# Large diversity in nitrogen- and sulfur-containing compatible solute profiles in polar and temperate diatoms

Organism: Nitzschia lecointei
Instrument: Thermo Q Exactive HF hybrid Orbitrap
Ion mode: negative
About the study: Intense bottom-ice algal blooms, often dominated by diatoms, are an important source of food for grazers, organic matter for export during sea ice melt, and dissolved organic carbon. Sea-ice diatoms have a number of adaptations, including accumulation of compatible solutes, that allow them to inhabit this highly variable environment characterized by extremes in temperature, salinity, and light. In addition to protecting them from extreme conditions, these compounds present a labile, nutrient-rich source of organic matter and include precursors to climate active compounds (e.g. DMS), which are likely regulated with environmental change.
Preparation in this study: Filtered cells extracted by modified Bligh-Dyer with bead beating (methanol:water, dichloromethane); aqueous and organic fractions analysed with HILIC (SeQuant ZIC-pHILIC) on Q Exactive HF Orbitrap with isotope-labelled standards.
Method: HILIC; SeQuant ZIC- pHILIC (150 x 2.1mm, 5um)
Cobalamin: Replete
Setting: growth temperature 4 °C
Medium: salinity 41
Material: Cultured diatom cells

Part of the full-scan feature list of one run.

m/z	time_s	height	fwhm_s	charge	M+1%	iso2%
288.909	581	9.4e4	11	-	-	-
242.104	581	8.1e4	17	-	-	-
238.007	581	7.9e4	6	-	-	-
239.004	582	3.2e5	10	-	-	-
87.008	582	2.1e5	36	-	-	-
149.045	582	1.6e5	25	-	-	-
194.996	582	1.2e5	13	-	-	-
330.919	582	1.2e5	11	-	-	-
85.028	582	4.1e5	21	-	-	-
60.869	582	3.5e5	4	-	-	-
331.026	582	2.8e5	9	-	-	-
105.045	582	2.2e5	22	-	-	-
191.056	582	1.8e5	16	-	-	-
122.035	582	1.7e5	16	-	-	-
217.030	582	1.4e5	12	-	-	-
172.062	582	1.1e5	12	-	-	-
67.018	582	7.9e4	18	-	-	-
344.021	583	2.7e5	13	-	-	-
215.012	583	2.4e5	12	-	-	-
89.023	583	1.7e5	26	-	-	-
60.957	583	1.6e5	6	-	-	-
173.081	584	3.3e5	14	-	-	-
92.959	584	1.6e5	13	-	-	-
170.833	585	2.7e5	15	-	-	-
171.831	585	2.0e5	9	-	-	-
271.067	585	1.4e5	4	-	-	-
88.003	585	1.2e5	30	-	-	-
169.833	586	5.7e5	7	-	-	-
167.836	586	3.7e5	9	-	-	-
172.830	586	1.4e5	16	-	-	-
137.891	586	8.3e4	6	-	-	-
100.039	586	8.1e4	11	-	-	-
78.918	587	2.2e5	34	-	-	-
61.008	587	1.1e5	7	-	-	-
357.016	587	1.0e5	17	-	-	-
76.969	589	7.2e5	12	-	-	-
145.051	589	6.7e5	4	-	-	-
95.975	589	5.8e5	21	-	-	-
92.024	589	4.6e5	8	-	-	-
120.056	589	4.5e5	6	-	-	-
130.040	589	4.2e5	4	-	-	-
121.051	589	4.1e5	7	-	-	-
163.062	589	4.0e5	7	-	-	-
171.067	589	4.0e5	6	-	-	-
82.029	589	3.8e5	10	-	-	-
136.051	589	3.7e5	9	-	-	-
186.078	589	3.6e5	5	-	-	-
150.066	589	3.5e5	6	-	-	-
159.067	589	3.4e5	6	-	-	-
157.051	589	3.3e5	4	-	-	-
162.067	589	2.7e5	7	-	-	-
133.051	589	2.7e5	6	-	-	-
177.078	589	2.4e5	7	-	-	-
214.080	589	2.0e5	10	-	-	-
125.035	589	2.0e5	11	-	-	-
146.072	589	1.8e5	25	-	-	-
188.995	589	1.7e5	4	-	-	-
144.056	589	1.6e5	16	-	-	-
187.061	589	1.5e5	16	-	-	-
108.019	589	1.5e5	15	-	-	-
111.019	589	1.4e5	20	-	-	-
97.040	589	9.8e4	6	-	-	-
348.870	589	8.5e4	9	-	-	-
166.054	590	6.5e5	91	-	-	-
60.869	590	4.4e5	9	-	-	-
116.927	590	4.0e5	15	-	-	-
61.036	590	2.5e5	6	-	-	-
99.019	590	2.0e5	8	-	-	-
95.024	590	2.0e5	39	-	-	-
187.108	590	1.8e5	14	-	-	-
111.055	590	1.8e5	9	-	-	-
101.060	590	1.2e5	21	-	-	-
206.163	590	9.9e4	9	-	-	-
284.268	590	7.2e4	14	-	-	-
92.049	591	2.2e5	21	-	-	-
65.013	592	6.7e5	9	-	-	-
74.024	592	2.1e5	15	-	-	-
61.005	593	2.3e5	17	-	-	-
194.905	593	1.3e5	12	-	-	-
61.027	594	2.8e5	27	-	-	-
60.979	595	2.3e5	28	-	-	-
227.457	596	1.8e5	35	-	-	-
491.094	597	5.7e5	9	1	23	-
267.025	597	4.6e5	12	-	-	-
91.021	597	1.6e5	14	-	-	-
76.990	597	9.9e4	17	-	-	-
79.956	597	8.5e4	10	-	-	-
267.013	598	2.7e5	13	-	-	-
172.957	598	2.2e5	16	-	-	-
152.995	598	2.0e5	17	-	-	-
188.997	598	1.3e5	14	-	-	-
61.003	600	4.6e5	14	-	-	-
72.992	600	1.3e5	42	-	-	-
75.993	600	1.0e5	10	-	-	-
167.057	600	9.4e4	10	-	-	-
339.905	602	1.1e5	9	-	-	-
144.056	602	9.7e4	11	-	-	-
145.051	603	5.5e5	4	-	-	-
82.040	603	4.5e5	5	-	-	-
92.024	603	4.4e5	4	-	-	-
